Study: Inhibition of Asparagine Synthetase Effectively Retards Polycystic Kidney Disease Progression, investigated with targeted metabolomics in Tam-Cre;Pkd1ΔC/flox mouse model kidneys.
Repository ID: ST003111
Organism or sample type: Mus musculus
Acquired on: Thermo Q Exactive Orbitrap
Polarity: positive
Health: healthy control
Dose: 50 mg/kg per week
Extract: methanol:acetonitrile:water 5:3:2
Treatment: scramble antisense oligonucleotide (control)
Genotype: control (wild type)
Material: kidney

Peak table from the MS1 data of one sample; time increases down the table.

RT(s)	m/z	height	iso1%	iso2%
144	613.086	5.6e5	75	-
144	600.063	4.1e5	107	-
144	585.387	4.0e5	66	-
144	614.738	2.9e5	124	-
144	642.437	2.9e5	-	-
144	339.253	2.5e5	-	-
144	888.600	1.1e5	122	-
144	726.535	9.9e4	-	-
144	623.090	9.7e4	-	-
144	610.067	8.7e4	-	-
144	601.066	8.7e4	-	-
144	407.756	7.8e4	-	-
144	382.295	8.7e5	27	-
144	288.199	6.4e5	19	-
144	160.112	4.6e5	-	-
144	598.411	4.6e5	83	-
144	583.736	3.7e5	133	-
144	780.511	2.8e5	55	-
144	629.413	1.9e5	128	-
144	362.215	1.4e5	-	-
144	661.411	1.2e5	118	-
144	568.387	1.2e5	-	-
144	618.386	1.2e5	-	-
144	546.374	1.0e5	-	-
144	762.505	1.0e5	-	-
144	745.594	8.4e4	-	-
144	125.090	3.9e5	-	-
144	639.398	1.7e5	106	-
144	82.053	1.6e5	-	-
144	593.739	1.4e5	106	-
144	608.414	1.3e5	121	-
144	844.573	1.2e5	82	-
144	866.586	1.1e5	104	-
144	587.374	1.1e5	-	-
144	99.014	1.0e5	-	-
144	116.071	9.9e4	-	-
144	507.868	8.4e4	-	-
145	279.159	9.7e5	16	-
145	736.484	3.9e5	48	-
145	149.023	3.4e5	-	-
